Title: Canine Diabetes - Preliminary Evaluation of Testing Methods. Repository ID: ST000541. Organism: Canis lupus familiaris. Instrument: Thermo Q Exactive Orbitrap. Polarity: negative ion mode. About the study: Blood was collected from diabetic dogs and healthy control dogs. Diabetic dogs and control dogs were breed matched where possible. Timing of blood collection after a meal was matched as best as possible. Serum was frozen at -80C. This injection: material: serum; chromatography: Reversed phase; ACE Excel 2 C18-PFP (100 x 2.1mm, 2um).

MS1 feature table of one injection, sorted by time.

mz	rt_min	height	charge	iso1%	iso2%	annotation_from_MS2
130.015	6.25	5.5e5	1	5	-	C4H4NO4-
294.030	6.25	5.3e5	1	12	-
218.997	6.26	4.3e7	1	8	4	C7H7O6S-
286.984	6.26	1.1e6	1	10	3
460.983	6.26	1.0e6	1	16	11
330.974	6.26	9.3e5	1	9	5
217.989	6.26	9.2e5	-	-	-
141.019	6.31	5.9e5	-	-	-	C6H5O4-
300.084	6.37	3.0e6	1	13	-	C11H14N3O7-
290.055	6.37	5.1e5	-	-	-
210.077	6.39	1.4e6	1	11	-
161.046	6.42	2.1e6	1	7	-
89.024	6.42	7.4e5	1	4	-
207.077	6.49	1.5e6	1	10	-	C10H11N2O3-
253.083	6.49	6.6e5	1	12	-
190.051	6.49	6.3e5	1	13	-
88.004	6.57	7.4e5	-	-	-
218.103	6.63	1.3e6	1	10	-
144.067	6.75	1.2e6	1	7	-
218.997	6.81	3.9e6	1	8	4	C7H7O6S-
129.056	6.86	4.6e6	1	7	-
261.134	6.86	1.3e6	1	13	2	C12H21O6-
175.061	6.86	1.0e6	1	6	-
233.012	6.88	1.1e6	1	9	-	C8H9O6S-
380.156	6.88	6.6e5	-	-	-
249.063	6.88	6.1e5	-	-	-	C10H9N4O4-
181.051	6.95	4.9e5	1	11	-
229.119	6.96	1.1e6	1	10	-
83.025	6.99	9.3e5	-	-	-
158.082	7.00	1.3e6	1	7	-
145.051	7.05	2.1e6	1	7	-	C6H9O4-
208.061	7.07	2.7e6	1	11	-
158.082	7.10	2.2e6	1	7	-
204.981	7.17	5.0e5	-	-	-	C6H5O6S-
234.080	7.19	7.7e5	1	10	5	C9H16NO4S-
217.018	7.23	2.2e7	1	9	4
285.005	7.23	1.1e6	1	10	-
313.057	7.23	5.4e5	-	-	-	C13H13O9-
134.865	7.26	1.6e6	-	-	-
132.868	7.26	1.6e6	-	-	-
136.863	7.26	5.3e5	-	-	-
190.054	7.28	8.2e5	1	9	-
259.130	7.33	9.7e5	-	-	-
216.981	7.33	5.7e5	1	7	-
172.991	7.38	4.2e6	1	6	4	C6H6O4S [M-H]-
238.018	7.42	1.9e6	1	12	4	C10H8NO4S-
175.061	7.42	1.0e6	1	7	-
96.960	7.42	8.7e5	-	-	-
129.056	7.43	1.2e7	1	7	1
131.071	7.43	1.2e6	1	6	-
261.134	7.43	1.1e6	1	13	2	C12H21O6-
197.043	7.43	6.1e5	1	6	-
217.018	7.45	7.3e5	1	9	4	C8H9O5S-
181.051	7.47	8.5e6	1	10	-
249.038	7.47	7.2e5	-	-	-
174.956	7.49	3.3e6	1	4	-
230.997	7.53	9.3e5	1	8	-
234.974	7.55	5.4e5	1	8	9	C7H7O5S2-
174.056	7.56	2.1e6	-	-	-
160.842	7.56	5.8e5	1	2	94
246.992	7.57	8.3e5	1	9	4	C8H7O7S-
222.077	7.57	7.0e5	1	12	-
131.071	7.59	5.3e5	-	-	-	C6H11O3-
227.104	7.60	8.8e5	-	-	-
206.101	7.62	5.6e6	1	17	-
230.103	7.62	2.7e6	-	-	-
432.173	7.62	6.2e5	-	-	-
274.089	7.62	6.2e5	1	18	-
203.083	7.63	5.2e7	1	12	1
407.172	7.63	7.1e6	1	24	-
271.070	7.63	6.0e6	1	13	1	C12H12N2NaO4-
429.154	7.63	3.0e6	1	25	-
410.191	7.63	1.3e6	-	-	-
249.088	7.63	8.1e5	-	-	-
333.041	7.63	6.6e5	1	17	-
491.125	7.63	6.5e5	1	28	-
261.041	7.63	6.4e5	1	14	28
239.059	7.63	6.1e5	1	15	32
312.073	7.64	1.5e6	1	14	3	C13H14NO8-
173.093	7.64	9.2e5	-	-	-
130.087	7.64	7.1e5	-	-	-
238.018	7.66	1.7e6	-	-	-	C10H8NO4S-
188.035	7.69	2.5e7	1	11	1	C10H6NO3-
144.045	7.69	2.4e6	-	-	-
256.023	7.69	1.4e6	1	12	-
172.040	7.69	1.1e6	1	11	-	C10H6NO2-
190.051	7.69	8.5e5	1	10	-
231.992	7.71	7.9e5	1	8	-
172.098	7.74	1.3e6	1	8	-
167.038	7.80	2.6e6	1	6	4	C5H11O4S-
131.071	7.81	2.1e6	1	7	-
173.093	7.81	8.5e5	-	-	-	C7H13N2O3-
130.087	7.81	8.0e5	-	-	-	C6H12NO2-
305.034	7.83	1.0e6	1	13	-
159.066	7.86	1.0e6	1	7	-
158.082	7.87	1.7e6	1	8	-
229.959	7.90	5.0e5	-	-	-	C7H4NO4S2-
206.046	7.92	1.8e6	1	12	-
137.024	7.92	6.7e5	-	-	-	C7H5O3-
261.007	7.95	1.3e6	1	10	4
186.056	7.97	1.8e6	1	12	-
245.129	7.97	1.1e6	1	14	-
333.029	7.97	6.1e5	1	15	-	C12H13O9S-
222.026	7.97	5.6e5	-	-	-
160.842	7.97	5.3e5	-	-	-
131.071	7.99	1.3e7	1	7	1	C6H11O3-
199.059	7.99	1.1e6	1	7	-	C7H12NaO5-
275.023	8.03	3.4e6	1	11	4	Dihydro-ferulic acid sulfate, C10H12O7S [M-H]-
172.098	8.05	4.3e6	1	9	-
165.019	8.06	1.9e6	1	9	-
215.083	8.11	6.3e6	1	13	-
158.082	8.11	4.6e6	1	7	-	C7H12NO3-
283.070	8.11	8.6e5	1	13	-
218.101	8.11	6.8e5	-	-	-
242.997	8.13	7.9e5	1	11	4
215.002	8.15	1.2e6	1	8	4	C8H7O5S-
306.102	8.16	5.4e5	1	13	-	C12H20NO6S-
163.044	8.18	7.3e5	-	-	-
186.113	8.22	1.4e6	1	11	-
172.098	8.23	2.1e7	1	8	1
273.007	8.23	3.9e6	1	11	3
240.085	8.23	1.4e6	1	10	-	C9H15NNaO5-
130.087	8.23	6.5e5	-	-	-
212.002	8.25	4.4e6	1	8	4
192.067	8.26	9.7e6	1	11	-
260.054	8.26	7.5e5	-	-	-
158.082	8.26	7.0e5	1	8	-
245.012	8.34	2.3e6	1	12	4	C9H9O6S-
159.066	8.38	1.1e6	1	8	-
115.076	8.38	5.4e5	-	-	-
190.051	8.44	1.8e6	1	11	-	C10H8NO3-
204.070	8.45	2.0e7	1	9	4	C8H14NO3S-
272.057	8.45	1.5e6	1	10	4
165.056	8.50	1.7e6	1	10	-
232.083	8.51	4.7e7	1	10	2	C9H14NO6-
158.009	8.51	7.2e6	1	6	-	C5H4NO5-
300.070	8.51	2.2e6	1	10	-
160.842	8.51	1.5e6	1	2	94
115.003	8.51	6.2e5	-	-	-	C4H3O4-
316.035	8.51	5.1e5	-	-	-
309.101	8.53	6.1e5	1	15	-	C12H21O7S-
173.082	8.56	6.1e6	1	9	1	Suberic acid, C8H14O4 [M-H]-
212.979	8.56	3.0e6	1	4	-
168.989	8.56	2.9e6	1	3	-
151.040	8.56	9.5e5	-	-	-
121.030	8.56	9.2e5	1	6	-
195.064	8.56	7.2e5	1	9	-
249.088	8.60	1.0e6	1	13	-
309.101	8.61	5.0e5	1	13	-
209.046	8.63	9.0e5	-	-	-	C10H9O5-
164.927	8.64	5.3e5	-	-	-
187.007	8.66	4.6e6	1	7	4
192.067	8.66	1.4e6	1	11	-	C10H10NO3-
165.056	8.73	1.1e7	1	9	1	3-phenyllactic acid, C9H10O3 [M-H]-
233.043	8.73	8.5e5	1	10	-
201.023	8.76	4.0e7	1	9	4
269.010	8.76	1.8e6	1	10	3
171.066	8.76	7.8e5	1	8	-	C8H11O4-
330.980	8.76	4.9e5	1	11	-
206.082	8.77	3.1e6	1	12	-	N-acetylphenylalanine, C11H13NO3 [M-H]-
230.997	8.80	3.1e6	1	9	4	C8H7O6S-
231.077	8.87	2.5e6	1	13	-
374.128	8.87	1.2e6	1	19	-	C16H24NO7S-
153.019	8.90	8.0e5	1	8	-
163.040	8.93	9.3e5	1	10	-
361.223	9.01	6.5e5	1	19	-	C18H33O7-
242.943	9.01	5.2e5	-	-	-
176.072	9.05	7.6e5	1	11	-
231.077	9.15	7.2e5	1	13	-
333.155	9.17	8.2e5	-	-	-	C15H25O8-
164.035	9.17	7.0e5	1	8	-	C8H6NO3-
245.093	9.20	2.3e6	1	15	-
200.129	9.20	8.8e5	-	-	-	C10H18NO3-
240.034	9.21	3.3e6	1	10	4	C10H10NO4S-
350.151	9.21	1.3e6	1	21	-
243.124	9.21	5.7e5	1	11	-
187.098	9.23	1.6e7	1	10	1	Azelaic acid, C9H16O4 [M-H]-
209.079	9.23	1.6e6	1	10	-
204.066	9.24	4.5e6	1	12	-
218.979	9.24	5.1e5	1	8	8	C7H7O4S2-
145.087	9.29	3.0e6	1	7	1	C7H13O3-
215.002	9.29	7.4e5	1	10	4	C8H7O5S-
206.952	9.31	5.7e6	1	6	36	C6H4ClO4S-
218.085	9.36	6.0e6	1	10	4	C9H16NO3S-
229.017	9.37	9.9e5	1	10	4	C9H9O5S-
199.007	9.38	2.2e7	1	9	4	C8H7O4S-
174.956	9.38	4.5e6	-	-	-
389.091	9.38	1.0e6	1	18	5
119.050	9.38	5.2e5	1	8	-
514.284	9.40	2.4e6	1	31	8
275.946	9.53	1.7e6	1	10	12
201.023	9.53	5.2e5	1	7	5
199.098	9.57	6.5e5	1	12	-
194.046	9.63	1.1e6	1	10	-
144.045	9.72	1.2e6	-	-	-
201.113	9.86	1.6e6	1	10	-	C10H17O4-
407.207	9.88	7.8e5	1	24	-
214.145	9.88	5.7e5	1	11	-	C11H20NO3-
213.023	9.91	8.0e5	1	10	4	C9H9O4S-
141.050	9.96	5.3e6	1	8	-
223.007	9.97	9.4e5	1	12	5	C10H7O4S-
582.271	9.97	9.0e5	1	36	9
514.284	9.98	3.0e7	1	30	8
137.024	9.98	1.6e6	1	6	-	C7H5O3-
160.842	9.98	1.6e6	-	-	-
162.839	9.98	1.5e6	-	-	-
214.145	9.98	1.3e6	1	11	-
164.836	9.98	4.9e5	-	-	-
817.392	10.00	6.6e5	1	41	13
405.991	10.00	5.2e5	-	-	-
206.046	10.01	7.7e7	1	11	1	C10H8NO4-
280.119	10.01	6.5e7	1	16	2
561.245	10.01	9.3e6	1	33	-
583.227	10.01	4.7e6	1	31	-
348.106	10.01	3.4e6	1	15	3
163.040	10.01	1.7e6	1	10	-
119.050	10.01	1.5e6	1	7	-
316.096	10.01	1.0e6	1	15	31
309.007	10.01	7.2e5	1	15	3
222.113	10.01	7.1e5	-	-	-
410.077	10.01	6.2e5	1	17	-
213.023	10.11	1.6e6	1	9	4	C9H9O4S-
159.103	10.24	5.5e5	1	8	-
196.025	10.30	2.2e6	1	9	1	C8H6NO5-
186.056	10.33	4.0e6	1	12	-
369.228	10.34	5.4e6	1	21	4	TXB2, C20H34O6 [M-H]-
437.216	10.34	5.0e5	1	22	-
215.129	10.43	6.0e5	-	-	-
248.129	10.44	6.5e5	1	15	-	C14H18NO3-
205.062	10.47	6.5e5	1	10	-
242.176	10.55	3.2e6	1	14	-
168.030	10.55	5.9e5	1	7	-	C7H6NO4-
449.276	10.59	5.8e5	1	24	-
225.150	10.62	7.8e5	1	13	-	C13H21O3-
83.025	10.62	7.0e5	-	-	-
498.289	10.65	2.3e6	1	30	8
335.125	10.68	7.1e5	1	16	-	C16H19N2O6-
293.139	10.69	2.8e6	1	23	-	C16H21O5-
115.040	10.69	8.0e5	-	-	-
106.041	10.72	1.4e6	1	5	1	C5H4N3-
91.003	10.76	7.6e6	-	-	-
369.228	10.76	1.3e6	1	21	4	TXB2, C20H34O6 [M-H]-
498.289	10.79	7.3e6	1	30	8
156.067	10.88	4.2e7	1	8	1
230.140	10.88	2.4e7	1	12	1
298.127	10.88	2.9e6	1	13	2
483.269	10.88	9.5e5	-	-	-
288.098	10.88	5.2e5	-	-	-
375.184	10.89	7.5e5	1	20	4
267.124	10.93	1.2e6	1	16	-	C14H19O5-
329.233	10.95	4.6e6	1	20	2
556.325	10.95	9.6e5	1	27	-
329.233	11.07	4.9e6	1	20	3
190.928	11.11	6.4e5	-	-	-
333.192	11.18	5.1e5	1	17	-	C16H29O7-
169.087	11.22	1.2e6	1	10	-	C9H13O3-
213.015	11.24	7.6e5	1	8	1	C7H5N2O6-
190.051	11.42	8.8e7	1	11	1	C10H8NO3-
332.111	11.42	4.1e6	1	17	2
147.045	11.42	2.0e6	-	-	-
551.237	11.42	1.9e6	1	29	-
322.083	11.42	6.6e5	1	16	34
394.082	11.42	5.0e5	1	21	-
264.124	11.43	5.5e7	1	15	2
529.255	11.43	4.4e6	1	33	-
300.101	11.43	5.3e5	-	-	-
568.266	11.44	2.7e6	1	33	-
590.248	11.44	7.0e5	1	37	-
303.135	11.45	4.3e7	1	18	2
229.062	11.45	3.5e7	1	13	1	C12H9N2O3-
607.277	11.45	6.1e6	1	37	8
371.122	11.45	3.6e6	1	17	-
629.259	11.45	1.8e6	1	35	-
339.112	11.45	5.7e5	1	16	35
361.094	11.45	5.6e5	1	30	26
142.066	11.45	5.2e5	-	-	-
329.233	11.65	3.7e6	1	20	3
257.176	11.95	1.0e6	1	16	-
293.176	12.11	4.8e6	1	19	2
112.986	12.12	7.3e6	-	-	-	C2F3O2-
102.957	12.12	5.8e5	-	-	-
309.171	12.17	9.1e5	1	19	-
378.241	12.42	7.1e5	1	23	-
420.250	12.54	4.1e6	1	25	4
410.221	12.54	8.7e5	1	25	31
374.244	12.54	7.4e5	1	25	-
512.299	12.56	1.5e6	1	25	5	LPC 14:0, C22H46NO7P [M+HCOO]-
239.129	12.61	8.2e5	1	14	-	C13H19O4-
562.315	12.65	1.1e6	1	29	-	LPC 18:3, C26H48NO7P [M+HCOO]-
311.186	12.68	7.8e5	1	18	-	C17H27O5-
293.176	12.77	8.0e6	1	19	3	C17H25O4-
361.163	12.77	5.6e5	1	21	-
315.254	12.78	8.9e5	1	20	-
279.196	12.82	5.7e6	1	19	2
347.184	12.82	6.6e5	1	21	-
538.315	12.85	3.5e6	1	27	6
476.278	12.88	1.3e6	1	25	-	LPE 18:2, C23H44NO7P [M-H]-
500.278	12.91	2.5e6	1	26	5
315.254	12.95	4.4e6	1	19	3
285.207	12.95	5.0e5	1	18	-
564.330	12.97	8.1e6	1	31	6	LPC 18:2, C26H50NO7P [M+HCOO]-
588.330	12.99	8.0e6	1	32	8	LPC 20:4, C28H50NO7P [M+HCOO]-
309.207	12.99	5.0e5	1	20	-	C18H29O4-
476.278	13.04	9.1e6	1	25	4	LPE 18:2, C23H44NO7P [M-H]-
544.266	13.04	5.0e5	1	26	-
524.278	13.04	4.9e5	1	28	-
500.278	13.05	4.8e6	1	29	5
134.895	13.05	9.5e5	-	-	-
526.315	13.05	8.2e5	1	29	-
255.160	13.08	6.9e5	1	13	-	C14H23O4-
265.148	13.08	6.6e5	1	14	4
588.330	13.12	1.2e7	1	33	7
564.331	13.13	2.5e7	1	30	6	LPC 18:2, C26H50NO7P [M+HCOO]-
632.318	13.13	8.3e5	1	29	7	C28H52NNaO11P-
554.302	13.13	7.1e5	1	27	34
293.176	13.13	6.7e5	1	23	-	C17H25O4-
636.261	13.13	5.2e5	1	38	15
295.227	13.19	1.2e6	1	19	-
614.346	13.22	1.0e6	1	33	7	LPC 22:5, C30H52NO7P [M+HCOO]-
452.278	13.25	4.9e5	1	26	-	LPE 16:0, C21H44NO7P [M-H]-
526.293	13.26	8.4e5	1	31	-	LPE 22:5, C27H46NO7P [M-H]-
271.228	13.28	7.5e5	1	18	-	C16H31O3-
194.082	13.30	2.2e6	1	11	-
614.346	13.33	2.1e6	1	36	8
590.346	13.33	5.4e5	1	35	6	LPC 20:3, C28H52NO7P [M+HCOO]-
540.330	13.37	9.8e6	1	29	5
608.318	13.37	5.7e5	1	26	6
311.223	13.40	1.0e6	1	20	-
134.895	13.43	1.3e6	-	-	-
452.278	13.44	4.8e6	1	24	4	LPE 16:0, C21H44NO7P [M-H]-
590.346	13.47	1.6e6	1	32	6	LPC 20:3, C28H52NO7P [M+HCOO]-
277.144	13.54	9.0e5	1	16	-
540.330	13.56	4.1e7	1	28	5	LPC 16:0, C24H50NO7P [M+HCOO]-
612.261	13.56	1.2e6	1	39	12
173.926	13.56	1.0e6	-	-	-
530.302	13.56	8.9e5	1	25	36
129.936	13.56	7.9e5	-	-	-
608.318	13.58	8.6e5	1	29	-	C26H52NNaO11P-
566.346	13.59	2.7e6	1	32	6	LPC 18:1, C26H52NO7P [M+HCOO]-
478.294	13.63	3.8e6	1	24	-	LPE 18:1, C23H46NO7P [M-H]-
297.243	13.69	2.8e6	1	20	2
566.346	13.75	2.2e7	1	30	6	LPC 18:1, C26H52NO7P [M+HCOO]-
638.277	13.75	1.1e6	1	40	12
634.334	13.75	8.4e5	1	31	8	C28H54NNaO11P-
556.318	13.75	6.6e5	1	29	37
526.351	13.79	5.7e5	1	24	7
616.362	13.83	1.2e6	1	34	8	LPC 22:4, C30H54NO7P [M+HCOO]-
319.228	13.93	2.7e6	1	21	-
311.169	13.93	8.3e5	1	21	-	C17H27O3S-
552.367	13.96	7.5e5	1	32	-
221.155	13.97	8.3e5	1	16	-
592.362	14.01	5.9e5	1	32	10	LPC 20:2, C28H54NO7P [M+HCOO]-
554.346	14.09	2.2e6	1	31	6
233.155	14.20	9.4e5	1	15	-
480.309	14.27	8.1e5	1	24	4
239.067	14.33	8.6e5	1	11	-
325.184	14.33	6.8e5	1	20	-	C18H29O3S-
299.259	14.33	6.2e5	1	22	-
184.916	14.33	5.0e5	-	-	-
830.592	14.38	7.6e5	-	-	-	PC 36:2, C44H84NO8P [M+HCOO]-
216.854	14.38	7.4e5	-	-	-
568.362	14.45	7.4e6	1	31	6
640.292	14.45	7.0e5	1	42	14
299.259	14.45	6.8e5	1	18	-
480.309	14.48	6.1e6	1	27	5
134.895	14.48	2.2e6	-	-	-
136.891	14.48	7.2e5	-	-	-
580.235	14.48	5.2e5	1	35	13
305.176	14.50	6.6e5	1	21	-
160.935	14.53	5.5e5	-	-	-
826.561	14.55	1.6e6	-	-	-
299.259	14.57	6.2e5	1	17	-
568.362	14.64	3.3e7	1	31	6	LPC 18:0, C26H54NO7P [M+HCOO]-
558.333	14.64	7.0e5	1	32	36
640.292	14.65	1.9e6	1	40	14
134.865	14.67	9.8e5	-	-	-
132.868	14.67	9.6e5	-	-	-
636.349	14.68	6.6e5	1	31	-	C28H56NNaO11P-
239.059	14.81	5.9e5	-	-	-
830.592	14.86	8.2e5	-	-	-	PC 36:2, C44H84NO8P [M+HCOO]-
827.564	14.87	1.0e6	-	-	-
826.561	15.12	2.1e6	-	-	-
686.074	15.15	5.1e5	1	30	39
250.145	15.24	3.3e6	1	15	-
852.576	15.24	6.4e5	-	-	-	PC 38:5, C46H82NO8P [M+HCOO]-
670.080	15.50	3.2e6	1	29	36
770.005	15.50	1.3e6	1	42	42
624.073	15.50	1.2e6	1	31	36
742.010	15.50	8.9e5	1	42	41
660.051	15.50	5.1e5	1	27	73
239.059	15.66	5.8e5	-	-	-
327.233	15.73	7.1e5	1	25	4
134.895	15.88	7.3e6	-	-	-
136.892	15.88	2.6e6	-	-	-
135.895	15.95	8.3e5	-	-	-
303.233	15.97	1.0e7	1	22	2	C20H31O2-
403.158	15.97	1.4e6	1	35	6
371.220	15.97	5.6e5	1	23	-
184.916	15.98	7.3e5	-	-	-
216.853	15.99	1.2e6	-	-	-
